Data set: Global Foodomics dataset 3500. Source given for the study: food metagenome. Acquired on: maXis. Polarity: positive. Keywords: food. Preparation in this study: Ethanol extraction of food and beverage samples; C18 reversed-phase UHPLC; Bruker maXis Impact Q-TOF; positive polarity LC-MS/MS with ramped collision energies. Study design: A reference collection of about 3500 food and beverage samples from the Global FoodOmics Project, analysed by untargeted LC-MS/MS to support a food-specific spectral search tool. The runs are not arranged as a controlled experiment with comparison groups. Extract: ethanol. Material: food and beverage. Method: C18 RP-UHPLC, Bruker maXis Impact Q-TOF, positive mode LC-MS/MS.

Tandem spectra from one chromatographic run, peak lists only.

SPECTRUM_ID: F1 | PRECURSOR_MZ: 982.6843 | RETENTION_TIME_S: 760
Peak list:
m/z 311.2960 intensidad 4
m/z 982.6842 intensidad 100

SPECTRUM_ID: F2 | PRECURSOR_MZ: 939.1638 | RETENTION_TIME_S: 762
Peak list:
m/z 311.2933 intensidad 2
m/z 939.1616 intensidad 100

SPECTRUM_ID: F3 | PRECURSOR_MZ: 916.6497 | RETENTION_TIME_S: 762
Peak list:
m/z 311.2928 intensidad 5
m/z 916.6461 intensidad 100

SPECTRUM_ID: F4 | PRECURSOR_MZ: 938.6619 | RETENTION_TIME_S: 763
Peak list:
m/z 283.2584 intensidad 4
m/z 938.6601 intensidad 100

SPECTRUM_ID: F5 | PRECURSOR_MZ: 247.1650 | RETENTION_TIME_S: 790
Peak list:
m/z 107.0592 intensidad 6
m/z 124.0856 intensidad 100
m/z 125.0882 intensidad 4
m/z 148.0844 intensidad 18
m/z 165.1119 intensidad 12
